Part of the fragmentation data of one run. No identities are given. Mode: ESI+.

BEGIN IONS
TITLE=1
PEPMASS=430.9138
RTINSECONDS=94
95.0824 12
97.0631 13
99.1153 14
100.1219 12
102.1248 11
111.0898 13
113.9584 14
137.9697 12
144.0806 19
145.0455 15
145.0829 13
146.9707 13
149.0225 100
157.0859 13
164.9191 15
166.9651 12
174.9649 11
188.0684 23
189.0732 11
194.1156 11
194.9955 12
202.9637 15
217.0842 12
217.1161 12
226.0028 11
232.9036 11
237.1586 19
248.0678 15
252.0322 12
262.8601 12
265.0193 12
311.1478 19
313.2827 11
357.1988 16
372.1701 11
414.3820 13
END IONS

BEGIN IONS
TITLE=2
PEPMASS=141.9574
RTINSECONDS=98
97.9649 19
98.0059 20
98.9528 29
98.9896 10
100.0746 17
101.0156 19
102.0445 24
104.0492 13
110.0596 16
111.0886 14
112.0196 9
112.0871 18
113.0329 11
113.9605 9
114.0247 17
115.0530 100
116.0584 42
117.0605 30
118.0632 57
119.9674 10
120.0434 23
126.0367 17
126.9433 12
126.9595 18
127.0015 6
127.0523 50
128.0466 40
128.9509 14
129.0416 18
131.9733 28
132.9378 5
138.0749 7
139.0848 14
139.9819 12
END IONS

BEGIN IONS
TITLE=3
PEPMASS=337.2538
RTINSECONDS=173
95.0586 22
98.0589 52
112.0855 57
113.1018 23
115.0840 58
125.0672 21
129.1021 25
144.0611 20
145.9630 27
147.0888 20
157.1081 23
158.1105 26
161.9867 23
170.9186 20
174.1328 42
183.1501 62
208.1422 52
210.1565 27
211.1110 23
212.1492 30
213.9770 22
225.1662 41
227.1718 27
228.1787 61
242.1963 100
243.2031 20
253.1671 47
254.1694 21
254.8697 29
270.1930 79
273.8689 21
279.1578 28
288.2123 21
311.9006 20
325.9047 23
337.2497 23
END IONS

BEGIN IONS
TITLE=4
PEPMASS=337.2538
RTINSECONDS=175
98.0579 29
101.9473 9
112.0858 100
115.0848 38
116.9621 11
138.1240 11
139.0386 9
140.0808 13
142.0828 10
157.1080 41
174.1363 10
180.0776 9
183.1119 9
183.1505 33
187.1663 9
192.0622 10
192.1421 10
195.9373 9
199.1767 27
211.1419 10
225.1701 69
227.1758 15
228.1802 13
242.1971 44
245.2057 12
252.1825 10
267.2404 9
269.2090 14
270.1931 43
271.1824 9
287.2016 10
307.8878 11
314.2437 19
332.3171 10
337.2566 31
END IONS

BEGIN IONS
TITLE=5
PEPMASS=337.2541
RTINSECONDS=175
112.0851 1
131.1143 1
157.1096 2
183.1480 1
212.1311 1
225.1687 1
227.1742 1
242.1997 3
245.2083 1
249.1887 1
253.1879 1
270.1893 3
271.1870 1
272.8758 1
307.8886 1
308.2249 1
311.8902 2
317.9032 1
322.2892 1
325.9047 1
331.2518 2
331.9132 8
332.2458 2
335.1286 1
337.2544 100
END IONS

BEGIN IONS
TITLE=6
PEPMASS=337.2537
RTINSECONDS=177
95.0588 13
112.0848 100
113.0675 21
115.0862 26
124.0844 19
130.0629 18
140.0832 16
142.9768 12
157.1073 38
174.1346 38
183.1490 69
186.1631 12
199.1807 30
211.1602 16
213.0026 15
219.1232 14
225.1691 45
228.1806 27
237.1336 15
242.1969 41
243.1992 12
245.2103 18
251.1596 13
253.1654 28
254.1625 21
266.9852 12
269.2074 26
270.1945 22
271.2021 18
298.8928 25
311.8947 24
314.2394 13
318.2214 13
324.2374 25
326.2324 21
331.9061 13
END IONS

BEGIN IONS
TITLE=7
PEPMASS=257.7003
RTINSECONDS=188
95.0843 78
99.0421 34
101.0586 39
103.0729 39
109.0973 38
110.0697 77
112.0837 71
113.0693 35
114.1272 38
116.0671 34
118.0640 41
120.0782 55
122.0966 34
125.1314 39
136.0760 60
145.9288 100
149.0730 35
157.0852 82
162.9065 38
173.1533 40
178.1629 38
181.0891 42
184.1512 38
185.1024 37
188.0688 56
195.0839 36
196.0732 41
196.1133 94
197.9866 62
199.1771 63
201.9850 34
207.0455 36
221.1631 42
223.8077 43
249.1837 39
254.2488 49
END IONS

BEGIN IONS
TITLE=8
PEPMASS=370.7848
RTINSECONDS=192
98.0578 14
112.0857 34
129.0992 9
130.0647 7
133.0843 9
134.0197 6
145.9723 7
170.1409 7
182.0250 11
185.1014 7
199.1813 28
209.1391 9
227.1758 11
228.1784 12
236.0396 11
249.1820 8
253.1565 9
253.9987 11
254.1608 9
263.0707 7
265.8325 6
267.0106 7
267.1058 7
287.2155 7
291.1376 7
312.7413 7
314.2391 6
326.7335 11
327.2403 6
337.9256 7
348.2263 7
353.2679 9
362.2706 18
362.7693 8
369.2171 9
370.7865 100
END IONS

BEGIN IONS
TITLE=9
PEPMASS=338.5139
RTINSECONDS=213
96.0770 7
101.1042 7
104.0513 6
110.0695 100
112.0856 8
120.0787 15
121.0841 7
122.0943 10
123.0545 7
128.0700 10
129.1006 45
130.0851 17
132.0777 6
138.0650 7
147.1112 27
155.0935 10
158.0001 5
161.1065 6
167.0836 5
170.0589 6
170.0831 6
175.1009 6
183.1509 6
195.1491 5
217.1336 7
226.1293 9
236.0404 5
240.1322 5
244.1657 42
245.1293 5
249.1348 7
266.1637 6
274.1550 8
292.1773 5
313.1879 5
315.1501 7
END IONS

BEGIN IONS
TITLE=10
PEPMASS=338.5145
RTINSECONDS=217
101.1056 4
110.0697 100
111.0428 4
116.0701 6
120.0797 6
128.0693 9
129.1006 18
130.0855 6
138.0641 4
139.1234 5
147.1118 21
170.0813 4
181.1348 6
182.1108 4
184.1071 5
195.0775 4
217.1339 5
221.1383 3
226.1264 9
226.1560 4
240.1288 4
244.1269 4
244.1656 32
245.1293 3
245.1684 8
266.1607 4
274.1557 5
320.1694 3
END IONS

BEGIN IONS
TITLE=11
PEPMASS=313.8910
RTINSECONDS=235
101.0677 1
104.0511 4
112.0852 3
115.0860 1
120.0795 1
130.0479 3
147.0748 1
157.1078 2
158.0932 1
169.1317 2
175.0918 1
175.1192 6
183.1499 4
199.1804 2
201.1235 1
206.1000 1
211.1446 2
212.1391 1
217.1220 1
242.1979 2
244.1300 2
244.1649 3
245.1703 1
251.1204 4
253.1646 2
256.1518 1
270.1927 4
279.1174 3
294.2067 2
297.1655 1
299.8810 1
300.2163 2
308.2148 6
308.8833 1
310.6657 1
313.8906 100
END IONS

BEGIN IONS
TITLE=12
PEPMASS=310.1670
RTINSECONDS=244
101.0685 4
101.1060 5
104.0511 85
105.0525 5
106.0470 3
116.0700 4
120.0794 20
129.1004 19
130.0485 10
130.0845 8
147.1112 27
199.1148 5
206.0979 3
211.1430 4
217.1333 23
218.1368 3
226.1555 11
244.1294 5
244.1650 100
245.1287 14
245.1481 8
245.1676 10
246.1298 4
246.1712 4
251.1203 16
279.1147 8
286.1645 8
300.1678 4
308.1021 7
END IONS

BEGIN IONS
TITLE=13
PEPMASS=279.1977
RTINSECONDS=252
95.0843 22
97.1000 41
104.0505 26
107.0479 35
109.0984 43
110.0714 30
114.0899 40
115.0848 27
116.0694 38
120.0804 45
121.1005 40
129.1007 30
130.0480 36
130.0643 24
132.0424 22
136.0749 65
137.0786 20
138.0774 26
142.0849 23
152.1618 27
159.0903 30
166.0862 27
177.1019 24
183.1490 31
199.1771 21
201.0463 20
211.1451 31
217.1323 20
223.1544 22
229.1328 35
251.1517 21
251.2584 24
264.2724 23
275.1408 24
277.1571 20
279.1967 100
END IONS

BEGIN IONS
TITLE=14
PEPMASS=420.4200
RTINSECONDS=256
95.0838 9
97.0986 5
109.0985 4
110.0697 14
112.0899 5
120.0788 5
127.0869 4
127.1445 4
129.1000 15
130.0464 5
132.0997 4
136.0737 6
147.1085 5
149.0225 100
150.0260 18
155.0815 7
173.0904 5
175.1193 4
183.1524 4
211.1434 14
212.1028 5
219.1269 4
226.1208 5
235.1147 4
244.1289 8
247.1022 6
257.1416 5
259.0940 5
266.1230 5
315.1555 7
352.1531 5
366.1772 4
389.2138 4
402.4091 12
403.4174 5
420.4192 10
END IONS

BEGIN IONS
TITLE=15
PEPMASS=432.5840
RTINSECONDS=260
116.0688 60
129.1041 34
141.1647 29
157.0837 33
167.0798 35
169.1331 59
173.0878 28
173.1292 62
185.1646 46
201.1238 98
211.1429 61
226.1560 67
229.1557 100
230.1573 30
244.1298 33
244.1651 78
247.1122 51
296.1559 36
302.1660 48
310.1414 32
314.2082 75
333.2213 37
358.1752 41
365.1883 46
400.2209 32
415.2227 37
419.7193 30
426.2119 48
427.8931 31
428.9987 29
429.2094 37
429.2659 48
429.7285 79
430.1351 35
430.2374 47
430.7291 71
END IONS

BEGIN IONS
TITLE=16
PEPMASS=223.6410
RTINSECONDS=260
95.0832 12
100.0748 4
103.0521 5
105.0701 4
109.0757 4
109.0884 4
110.0704 4
112.0733 4
115.0524 36
116.0546 5
117.0556 40
118.0629 6
120.0547 6
128.0681 7
129.0992 4
130.0638 73
130.0861 32
131.0689 6
132.0433 9
132.0795 88
133.0823 14
139.0859 6
140.0469 5
142.0634 40
143.0681 15
144.0795 16
145.0854 4
147.1109 7
154.0643 5
158.0624 5
158.0826 9
159.0915 100
160.0931 11
165.0546 9
170.0600 37
171.0631 6
END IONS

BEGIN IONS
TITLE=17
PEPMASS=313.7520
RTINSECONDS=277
114.0899 95
115.0930 7
142.0851 100
143.0883 8
150.1288 6
171.1489 8
185.1647 23
188.1757 33
189.1796 3
196.1330 11
213.1595 53
214.1630 6
220.1680 9
227.1751 8
301.2595 14
313.7516 20
END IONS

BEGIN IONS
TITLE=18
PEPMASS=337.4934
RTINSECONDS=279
97.0988 18
110.0686 14
120.0797 40
133.0594 39
136.0598 13
150.0908 23
164.0811 15
171.1481 25
174.0545 16
181.1073 12
198.1360 12
200.1013 14
204.1245 32
214.1301 25
215.1061 35
215.1387 100
216.1430 23
217.1299 75
225.0978 30
225.1236 32
229.1534 19
232.1315 17
233.1176 16
234.1394 43
243.1375 13
250.1420 18
260.1029 14
278.1563 12
328.9810 28
329.2326 21
333.2372 32
335.7543 17
335.8500 18
END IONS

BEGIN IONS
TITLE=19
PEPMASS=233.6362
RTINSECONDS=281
95.0832 11
100.0740 18
103.0522 18
110.0698 9
112.0849 19
122.0588 23
124.0748 27
131.0477 15
133.0629 14
139.0852 27
140.0695 18
145.0641 13
147.0439 11
149.0586 25
151.0380 12
152.0806 23
158.0807 57
159.0443 100
160.0488 16
172.1082 14
173.0595 20
176.0698 10
177.0544 12
178.0607 9
181.1083 27
182.0931 13
190.0854 10
197.0956 18
198.1350 23
199.1186 15
200.1032 61
201.1059 11
215.1067 100
216.1097 16
217.1295 37
232.1331 59
END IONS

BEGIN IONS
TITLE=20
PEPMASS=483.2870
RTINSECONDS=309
183.1490 8
211.1443 12
215.1388 100
216.1424 8
308.1965 6
316.1867 8
376.2211 3
409.2434 4
417.7408 5
474.2834 8
474.7831 4
483.2880 5
END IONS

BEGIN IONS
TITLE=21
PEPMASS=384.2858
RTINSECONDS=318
114.0897 9
115.0871 4
116.0693 18
136.0749 4
142.0850 16
147.0748 6
169.1324 4
184.0753 4
185.1644 47
196.1335 4
211.1446 4
213.1600 51
214.1656 5
227.1025 4
229.0965 7
229.1534 5
235.1427 7
244.1288 36
245.1322 8
270.1454 10
278.2201 11
278.7203 5
310.2117 6
312.2339 3
326.2430 100
326.2809 3
327.2459 22
328.2504 4
329.2662 24
END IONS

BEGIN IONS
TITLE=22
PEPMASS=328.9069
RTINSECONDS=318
95.0835 34
100.0740 31
109.0993 38
110.0695 23
116.0699 59
120.0792 100
124.0750 30
129.1004 58
133.0594 24
143.1170 35
149.1468 23
198.1227 21
199.1074 28
229.1531 26
234.0758 26
235.1079 37
244.1253 22
246.1021 18
247.2466 19
263.1343 35
272.1524 19
285.2791 33
300.3053 18
311.2257 48
317.7169 28
322.7782 20
323.2315 18
325.1689 31
325.6723 32
326.7286 19
327.2346 24
END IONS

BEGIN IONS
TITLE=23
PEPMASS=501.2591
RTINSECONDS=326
116.0692 20
136.0746 5
173.1285 5
213.0868 10
215.1392 7
230.1132 100
231.1156 10
261.1247 4
337.2241 7
365.2178 6
501.2585 5
END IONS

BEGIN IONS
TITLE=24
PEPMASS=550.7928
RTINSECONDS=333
136.0746 8
183.1492 3
213.0873 6
217.1331 4
230.1134 100
231.1163 10
235.1439 12
245.1285 6
252.1343 3
263.1388 10
337.2236 14
360.1920 4
365.2181 15
419.7271 6
550.7930 3
END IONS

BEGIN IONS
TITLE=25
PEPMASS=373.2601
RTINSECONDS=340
95.0841 8
100.0732 4
110.0696 4
116.0693 11
120.0791 24
127.0866 3
129.1006 34
130.0633 10
130.0839 3
130.1043 4
132.0434 5
132.0795 4
144.0798 100
145.0830 4
159.0928 6
161.1067 29
162.1100 4
185.1645 22
186.1670 5
195.1486 5
213.1588 15
257.1967 5
260.1758 38
261.1795 5
303.2335 3
323.2314 6
328.9072 10
329.2402 5
373.2603 3
END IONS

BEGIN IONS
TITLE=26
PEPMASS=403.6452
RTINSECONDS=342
95.0839 21
109.0997 13
111.1149 8
129.1013 94
216.1344 10
257.1982 16
323.2321 14
328.9063 64
329.2413 36
385.2927 37
385.7934 11
391.9697 7
392.2991 12
397.9712 100
398.3050 53
398.9718 9
END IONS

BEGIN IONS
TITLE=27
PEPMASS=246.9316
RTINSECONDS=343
95.0838 11
101.1060 5
109.0991 4
112.0743 4
120.0439 5
129.1012 76
130.1040 8
195.1493 4
205.1338 5
212.1760 4
222.1605 6
223.1619 3
233.9163 3
234.1655 5
238.1729 11
238.9212 5
240.1708 5
242.9254 35
243.1762 18
246.9320 100
END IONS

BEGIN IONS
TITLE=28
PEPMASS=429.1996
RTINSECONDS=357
110.0692 5
114.0881 3
120.0799 12
124.0734 4
128.0686 5
128.1068 6
129.1017 35
136.0758 5
151.0947 4
159.0930 6
169.0952 3
170.0612 6
171.1158 3
174.0603 4
175.0872 4
183.0809 4
183.1497 4
197.1290 3
198.1221 4
200.1055 4
229.1524 10
232.1345 3
250.1451 5
263.1393 6
272.1231 4
287.1958 3
298.1774 7
323.7190 4
326.2621 4
330.1293 4
397.2464 8
407.2210 4
412.6566 6
423.2252 3
427.6514 6
429.1995 100
END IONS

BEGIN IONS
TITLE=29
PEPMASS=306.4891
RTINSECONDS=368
95.0838 13
101.1057 5
109.0997 7
129.1010 100
130.1031 6
216.1338 4
222.1604 5
238.1539 5
240.1707 5
246.9306 3
257.1971 16
294.2194 6
298.2223 4
299.8952 4
302.2323 7
302.7275 19
302.9785 14
303.2304 8
END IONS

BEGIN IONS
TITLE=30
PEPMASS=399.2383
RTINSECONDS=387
95.0839 13
109.0992 14
110.0690 20
112.0487 100
113.0502 8
116.0695 17
120.0781 10
124.0749 10
128.0700 14
129.1008 73
130.0510 8
130.0639 13
130.1039 9
132.1010 8
136.0755 9
143.0446 8
170.0825 9
171.1487 12
225.1260 9
248.2314 10
257.1969 11
267.1367 8
273.1788 13
331.9064 8
361.2363 8
385.2865 9
391.2922 14
391.9626 9
392.2822 7
396.2797 14
397.2971 67
END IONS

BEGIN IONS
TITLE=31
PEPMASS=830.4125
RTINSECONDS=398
129.1014 12
159.0917 33
160.0939 3
170.0598 3
187.0858 2
217.0823 3
270.1594 3
272.1756 5
298.1547 12
300.1708 7
301.1725 2
315.1816 17
316.1296 5
316.1846 3
345.1771 2
385.1519 3
403.1611 18
404.1635 4
428.2656 2
429.2130 3
486.2470 2
488.2511 2
498.2374 2
513.2462 2
516.2452 9
517.2473 2
531.2566 2
644.3422 3
674.3293 2
684.3084 2
702.3246 5
703.3283 2
802.4238 4
812.4093 4
813.4050 2
830.4194 100
END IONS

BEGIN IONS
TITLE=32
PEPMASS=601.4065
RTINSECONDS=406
100.1104 18
102.0894 4
104.0502 6
116.0695 5
129.1010 9
130.0641 7
140.0681 15
185.1310 5
185.1645 11
198.1231 5
200.1000 5
201.1582 8
213.1581 16
215.1379 7
227.1712 5
229.1546 22
233.1302 5
275.1383 5
278.1494 5
294.1792 5
326.2000 8
326.2434 100
327.2473 23
340.2610 16
342.2388 26
362.1977 5
369.2241 5
407.2150 6
426.2672 4
441.7201 5
442.2225 8
443.7205 5
447.2089 6
494.2987 5
513.9943 4
598.3169 6
END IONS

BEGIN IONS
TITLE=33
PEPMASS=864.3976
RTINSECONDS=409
120.0793 9
129.1016 22
132.0817 4
159.0917 37
160.0931 4
175.0873 3
215.1365 3
217.0824 3
244.1271 3
280.1414 4
298.1527 10
299.1617 4
306.1601 12
307.1711 3
315.1820 20
316.1284 3
316.1827 5
328.2164 3
334.1528 11
335.1560 5
345.1813 5
358.1398 5
403.1617 15
404.1625 5
463.1947 3
486.2301 3
522.2300 3
531.2536 4
532.2238 4
550.2288 6
678.3214 5
736.3181 4
737.3124 6
836.4106 5
846.4089 4
864.4051 100
END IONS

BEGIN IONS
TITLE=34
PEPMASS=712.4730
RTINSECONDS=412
142.0852 4
185.1645 7
196.1330 13
213.1593 17
326.2436 100
327.2466 18
439.3276 83
440.3305 20
441.3332 3
END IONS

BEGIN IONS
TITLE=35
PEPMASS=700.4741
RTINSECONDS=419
120.0799 4
129.1019 4
133.0855 3
142.0842 4
171.1121 3
187.1458 6
196.1329 18
197.1276 12
201.1596 4
215.1391 7
229.1519 4
245.1862 7
279.1693 7
284.1965 6
310.2122 71
311.2164 18
328.2226 25
329.2271 7
356.2153 6
376.2183 4
397.2809 5
408.2466 43
409.2472 7
423.2946 15
424.2988 3
441.3069 100
442.3102 26
443.3108 6
447.8511 5
525.2709 6
END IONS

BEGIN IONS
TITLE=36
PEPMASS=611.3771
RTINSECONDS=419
112.0739 27
116.0684 21
120.0795 46
129.1010 100
154.0862 13
157.1343 21
166.0856 16
177.1102 16
185.1272 17
203.1384 26
211.1073 26
215.1402 25
230.1129 21
253.1922 20
261.1642 20
279.1733 15
298.2067 29
317.1847 14
326.2457 16
329.1558 13
353.2215 12
356.2531 26
358.2122 16
360.1891 31
414.1625 16
419.2212 15
422.6601 12
448.7242 17
456.9614 15
492.8815 12
500.9644 12
503.2832 20
525.2672 56
526.2655 20
605.4796 14
608.4005 16
END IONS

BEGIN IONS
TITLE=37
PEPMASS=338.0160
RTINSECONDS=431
95.0842 12
114.0897 15
129.1009 59
142.0849 25
144.0796 100
155.1423 9
161.1069 37
171.1487 21
196.1327 18
199.1445 14
213.1597 25
227.1762 11
232.1449 5
257.1972 10
260.1756 81
312.2278 85
313.2314 5
323.2320 14
326.2437 6
328.9058 16
329.2405 10
330.0088 9
330.2591 9
338.0159 33
END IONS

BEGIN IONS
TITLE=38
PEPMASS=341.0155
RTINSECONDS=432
95.0838 7
114.0899 13
129.1010 26
142.0852 28
143.0879 3
143.1206 3
144.0798 100
145.0826 9
155.1417 3
161.1074 43
162.1108 5
171.1490 28
185.1646 3
196.1333 19
199.1441 17
213.1597 28
227.1747 9
232.1443 6
257.1971 3
260.1756 92
261.1781 13
312.2279 93
313.2309 16
323.2313 8
326.2450 8
328.9068 10
329.2390 6
330.0094 5
330.2575 4
338.0153 10
338.2664 11
END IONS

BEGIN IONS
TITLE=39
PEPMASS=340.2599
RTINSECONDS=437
95.0837 13
98.0946 3
101.1060 9
111.0910 4
114.0895 7
129.1012 100
130.0628 5
130.1028 5
142.0843 5
144.0802 19
146.1269 3
153.1001 4
205.1336 5
213.1598 4
222.1618 5
223.1451 4
240.1713 5
257.1970 18
END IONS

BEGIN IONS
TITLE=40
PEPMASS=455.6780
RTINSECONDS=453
95.0838 16
109.1001 8
129.1010 38
216.1346 7
257.1966 7
340.2603 12
374.2841 10
380.2842 23
385.2909 6
443.3474 9
444.3482 86
444.6823 100
445.0179 31
445.3500 15
448.3415 11
449.0190 27
449.3520 25
449.6822 22
450.0196 10
453.0193 8
453.3498 29
453.6913 29
454.0223 28
END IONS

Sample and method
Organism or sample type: Xenorhabdus
Mass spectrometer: impact
Preparation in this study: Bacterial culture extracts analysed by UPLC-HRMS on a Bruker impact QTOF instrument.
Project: Xenorhabdus Photorhabdus GoetheUni
Keywords: Xenorhabdus, Photorhabus
